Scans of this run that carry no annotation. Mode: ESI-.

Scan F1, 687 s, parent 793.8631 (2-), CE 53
725.8804  14; 657.8910  39; 656.8865  10; 589.9031  20; 588.8978  14; 521.9120  31; 520.9115  16; 248.9609  13; 113.9897  16; 112.9871  100

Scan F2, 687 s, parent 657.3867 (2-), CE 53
588.8988  10; 520.9104  36; 452.9231  16; 384.9355  27; 316.9481  7; 248.9601  4; 180.9738  4; 112.9872  100

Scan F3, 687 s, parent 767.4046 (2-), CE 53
1013.9196  15; 741.9404  13; 607.3167  12; 481.6406  11; 447.7802  11; 302.3476  11; 198.0519  11; 180.9742  14; 118.9031  10; 112.9872  100

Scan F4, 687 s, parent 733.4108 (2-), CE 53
1283.6139  29; 1248.6281  29; 1018.5820  30; 970.8726  34; 844.7723  28; 669.5253  28; 522.9155  27; 255.4625  28; 215.6836  27; 112.9870  100

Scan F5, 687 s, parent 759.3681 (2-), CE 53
928.8347  8; 860.8507  9; 792.8578  9; 724.8767  10; 588.8986  8; 452.9222  10; 316.9467  14; 248.9601  17; 180.9748  12; 112.9872  100

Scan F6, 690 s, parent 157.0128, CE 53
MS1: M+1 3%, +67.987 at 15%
130.3461  2; 89.0251  100; 59.5371  2

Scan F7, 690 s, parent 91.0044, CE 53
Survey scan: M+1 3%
64.1803  100; 58.9720  99; 58.0425  88; 52.2076  98

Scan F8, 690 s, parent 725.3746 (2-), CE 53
792.8557  2; 656.8851  7; 588.8981  31; 520.9100  16; 452.9228  25; 384.9355  6; 316.9476  8; 248.9599  5; 180.9740  6; 112.9870  100

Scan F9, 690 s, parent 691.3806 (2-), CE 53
724.8745  8; 656.8833  10; 588.8987  11; 520.9085  10; 452.9238  8; 384.9335  8; 316.9484  10; 248.9604  13; 180.9738  9; 112.9870  100

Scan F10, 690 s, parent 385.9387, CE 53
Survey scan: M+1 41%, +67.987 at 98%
353.6318  58; 224.9917  72; 196.7277  63; 112.9874  100; 79.6648  58; 66.0236  53; 64.5446  53; 61.2157  52; 53.5479  50; 53.3123  50

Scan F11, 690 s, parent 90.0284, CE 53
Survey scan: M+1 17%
90.0285  100

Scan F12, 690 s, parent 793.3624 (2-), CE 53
724.8738  15; 656.8863  47; 588.8981  29; 520.9103  46; 452.9233  12; 384.9351  13; 316.9464  9; 248.9607  11; 180.9741  10; 112.9871  100

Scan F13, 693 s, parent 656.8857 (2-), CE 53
656.8872  2; 588.8981  11; 520.9103  39; 452.9229  17; 384.9355  26; 316.9479  5; 248.9601  5; 180.9735  4; 112.9871  100

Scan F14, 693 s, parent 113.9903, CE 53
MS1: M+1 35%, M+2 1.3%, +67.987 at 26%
91.9737  100; 86.1536  30; 81.8880  33; 78.3987  33; 74.9671  29; 72.6789  27

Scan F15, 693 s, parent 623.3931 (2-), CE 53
1110.6112  100; 1107.4282  94; 938.6910  83; 791.4542  91; 498.2815  96; 284.1216  82; 240.7155  87; 142.2006  81; 117.4009  76; 112.9870  91

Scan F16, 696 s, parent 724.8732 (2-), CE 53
724.8735  5; 656.8865  9; 588.8986  39; 520.9100  18; 452.9229  29; 384.9353  6; 316.9476  8; 248.9604  5; 180.9741  5; 112.9871  100

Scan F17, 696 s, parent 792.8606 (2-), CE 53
792.8618  11; 724.8759  18; 656.8864  57; 588.8987  34; 520.9106  51; 452.9231  13; 384.9353  14; 248.9603  9; 180.9738  12; 112.9871  100

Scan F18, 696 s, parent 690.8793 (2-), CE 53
860.8521  10; 792.8579  14; 724.8687  12; 656.8873  14; 588.8963  13; 520.9083  12; 384.9332  10; 316.9472  12; 248.9602  11; 112.9870  100

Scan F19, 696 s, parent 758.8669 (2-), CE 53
928.8305  12; 860.8487  12; 792.8590  11; 656.8840  11; 588.8956  11; 520.9080  11; 452.9213  11; 248.9606  14; 180.9742  12; 112.9871  100

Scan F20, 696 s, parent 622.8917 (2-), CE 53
1161.1240  68; 1080.9010  62; 980.4670  61; 546.3250  63; 536.6007  67; 277.2807  46; 170.9022  51; 113.7537  57; 91.9768  100; 91.9714  55

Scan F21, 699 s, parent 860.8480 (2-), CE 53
860.8484  20; 792.8625  30; 724.8743  93; 656.8866  43; 588.8985  100; 520.9123  21; 452.9225  24; 316.9482  12; 248.9611  17; 180.9740  29

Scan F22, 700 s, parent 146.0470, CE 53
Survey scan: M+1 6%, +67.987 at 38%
146.0471  34; 128.0367  49; 104.9502  2; 102.0572  100

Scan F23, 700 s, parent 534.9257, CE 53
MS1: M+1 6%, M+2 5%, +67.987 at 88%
523.0304  28; 424.3568  28; 398.9547  37; 388.2741  26; 242.0078  26; 147.8541  23; 112.9873  100; 91.9751  81; 63.9932  24; 59.0137  23

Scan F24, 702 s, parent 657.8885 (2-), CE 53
589.9031  11; 521.9114  36; 520.9116  11; 453.9264  11; 385.9382  17; 168.0290  13; 113.9904  18; 112.9871  100; 91.9780  12; 91.9727  18

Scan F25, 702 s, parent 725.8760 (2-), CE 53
803.2408  6; 589.8998  34; 588.8995  16; 521.9134  12; 453.9273  16; 452.9231  14; 236.0161  12; 180.9747  8; 113.9903  16; 112.9869  100

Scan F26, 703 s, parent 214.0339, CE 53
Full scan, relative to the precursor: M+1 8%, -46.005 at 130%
168.0290  55; 167.1959  9; 146.0470  100; 128.0368  40; 102.0573  74; 100.0416  25; 97.9319  6; 91.9749  15; 91.8882  7; 74.0195  7

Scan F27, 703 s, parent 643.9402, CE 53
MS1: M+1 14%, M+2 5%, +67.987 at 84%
575.9573  5; 507.9663  30; 439.9767  8; 371.9887  7; 236.0158  49; 168.0289  100; 140.0342  7; 100.0415  65; 98.0260  5; 91.9735  7

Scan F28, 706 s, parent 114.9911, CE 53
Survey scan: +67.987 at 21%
111.6731  91; 84.0676  100; 61.7332  90; 57.4436  85

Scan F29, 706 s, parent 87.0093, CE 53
87.0095  100; 84.4929  23; 76.1272  24; 71.7454  23; 69.6104  23; 68.7158  23; 66.0208  23; 51.7299  19

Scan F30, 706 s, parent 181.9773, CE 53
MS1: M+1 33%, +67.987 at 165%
167.5397  26; 108.8939  25; 91.9759  100; 70.9921  26; 50.8307  19

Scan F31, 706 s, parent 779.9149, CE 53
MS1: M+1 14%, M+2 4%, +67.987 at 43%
770.1646  9; 526.9155  10; 332.0016  11; 267.7539  10; 236.0160  63; 219.0381  8; 168.0289  95; 128.9312  8; 100.0414  100; 65.8871  7

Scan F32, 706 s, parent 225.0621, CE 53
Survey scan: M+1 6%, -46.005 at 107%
114.2691  84; 111.6388  100; 96.7669  79; 87.5676  88; 82.3619  89; 77.8651  87; 75.8974  83; 66.6098  85; 63.9007  85; 56.3573  81

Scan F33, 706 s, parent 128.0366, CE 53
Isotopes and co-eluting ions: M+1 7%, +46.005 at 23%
128.0368  100; 116.8301  15; 80.5932  17; 76.0434  15; 54.7009  13; 50.6641  13

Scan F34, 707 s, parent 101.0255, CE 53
101.0254  71; 73.0297  100; 71.0141  53; 61.0674  26; 59.0138  71

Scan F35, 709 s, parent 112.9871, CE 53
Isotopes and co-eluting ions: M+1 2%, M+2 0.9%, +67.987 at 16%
111.0950  30; 103.1395  24; 91.9749  100; 84.9913  58

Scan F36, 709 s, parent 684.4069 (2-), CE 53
524.8253  96; 523.3669  100; 222.5829  89; 141.5721  87; 136.0733  92; 113.2832  92

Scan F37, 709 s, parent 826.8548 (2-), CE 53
1132.8000  100; 1064.8129  63; 996.8237  89; 928.8309  76; 860.8515  47; 792.8602  61; 588.8982  49; 316.9480  53; 248.9611  79; 180.9743  75

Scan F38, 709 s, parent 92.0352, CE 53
92.0352  100; 87.3116  16; 74.6650  11; 61.6628  11

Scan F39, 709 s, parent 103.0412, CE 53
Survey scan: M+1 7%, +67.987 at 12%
103.0411  43; 59.0137  100; 57.0344  33

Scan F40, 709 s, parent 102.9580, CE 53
79.9679  21; 73.0294  35; 59.0137  100; 57.0346  24

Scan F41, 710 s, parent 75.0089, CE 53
75.0090  100; 72.9933  8

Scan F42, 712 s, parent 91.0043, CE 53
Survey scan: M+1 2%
79.7230  99; 59.5687  99; 57.7756  100

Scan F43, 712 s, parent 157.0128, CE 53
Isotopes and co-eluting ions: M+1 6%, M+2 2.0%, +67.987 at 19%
105.2176  2; 89.0250  100; 82.8850  2

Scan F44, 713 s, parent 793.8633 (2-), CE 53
1134.1963  28; 834.9711  29; 659.1105  27; 657.8888  58; 641.7555  29; 604.4025  26; 589.9062  31; 521.9137  30; 193.3314  26; 112.9865  100

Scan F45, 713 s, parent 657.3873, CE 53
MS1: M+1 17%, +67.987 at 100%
588.8915  3; 520.9091  21; 452.9233  17; 431.3401  3; 384.9348  28; 316.9464  7; 248.9608  5; 213.0252  3; 112.9871  100; 91.9745  5

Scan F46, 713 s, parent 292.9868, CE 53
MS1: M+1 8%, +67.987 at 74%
210.1356  60; 127.9054  52; 120.0288  54; 91.9753  100; 89.0251  74; 75.8947  51; 68.9116  53

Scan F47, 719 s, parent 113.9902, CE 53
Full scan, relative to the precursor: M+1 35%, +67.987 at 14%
82.2124  100; 71.1372  84; 64.3758  99; 59.7938  80

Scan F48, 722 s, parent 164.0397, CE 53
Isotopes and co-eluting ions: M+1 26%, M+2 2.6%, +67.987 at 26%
164.0401  52; 100.0416  68; 79.9578  64; 76.9706  57; 72.0092  17; 63.9624  100; 60.9752  33

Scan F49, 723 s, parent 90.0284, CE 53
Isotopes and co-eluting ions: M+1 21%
90.0285  100; 84.2988  4; 78.4741  5; 71.5302  5; 57.3348  4; 53.7581  4

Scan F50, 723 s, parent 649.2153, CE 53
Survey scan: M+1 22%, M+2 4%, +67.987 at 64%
382.3285  14; 350.1266  14; 313.1133  58; 240.7727  15; 145.0634  100; 128.0369  18; 127.0526  45; 120.9153  12; 91.8820  13; 84.0457  15

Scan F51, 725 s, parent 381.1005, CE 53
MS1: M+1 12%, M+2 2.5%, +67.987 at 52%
314.1156  100; 204.0667  89; 99.9289  67; 91.9726  80; 89.9664  67

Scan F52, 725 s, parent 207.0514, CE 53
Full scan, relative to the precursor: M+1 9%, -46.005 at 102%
198.3778  99; 157.7256  100; 131.0863  90; 118.8328  95; 111.1424  92; 69.8660  95; 68.2347  97; 66.2629  100; 56.0794  77; 53.2815  85

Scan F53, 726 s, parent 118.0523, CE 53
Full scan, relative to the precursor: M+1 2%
118.0522  36; 74.0250  100; 72.0092  50; 60.0269  9

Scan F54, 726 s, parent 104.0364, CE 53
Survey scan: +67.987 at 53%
104.0365  47; 74.0250  100; 72.0092  51; 64.9110  4; 51.0147  4

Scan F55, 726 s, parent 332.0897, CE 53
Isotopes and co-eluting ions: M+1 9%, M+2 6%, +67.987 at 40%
332.0910  70; 168.1985  19; 145.0631  100; 127.0529  30; 91.9749  43; 74.8833  20; 63.9625  25

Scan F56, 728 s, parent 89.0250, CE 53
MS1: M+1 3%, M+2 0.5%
89.0251  100; 87.0094  2; 71.0138  3

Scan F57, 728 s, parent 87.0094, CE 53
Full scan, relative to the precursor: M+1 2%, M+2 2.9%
87.0094  100; 68.5607  19; 61.3352  19; 60.1876  17; 55.7044  15; 54.2457  16; 53.7100  16

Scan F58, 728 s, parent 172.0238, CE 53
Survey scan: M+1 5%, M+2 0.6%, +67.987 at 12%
104.0365  100; 74.0250  39; 72.0093  24

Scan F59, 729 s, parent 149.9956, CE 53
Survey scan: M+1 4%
149.9955  100; 106.0061  70; 98.8519  58; 91.9759  74

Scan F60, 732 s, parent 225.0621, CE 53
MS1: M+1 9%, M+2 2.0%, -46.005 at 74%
126.2281  100; 114.1071  91; 104.1541  98; 79.5355  82; 57.1307  86; 51.9987  81; 50.5327  90

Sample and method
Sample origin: Rattus norvegicus
Acquired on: Thermo Q Exactive Orbitrap
Study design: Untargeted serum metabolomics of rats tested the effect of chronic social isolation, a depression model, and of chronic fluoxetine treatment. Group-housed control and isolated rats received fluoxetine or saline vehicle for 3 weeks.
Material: serum
Health: control (group housed)
Time: 3 weeks treatment
Treatment: vehicle (saline)
Run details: group: Control
Title: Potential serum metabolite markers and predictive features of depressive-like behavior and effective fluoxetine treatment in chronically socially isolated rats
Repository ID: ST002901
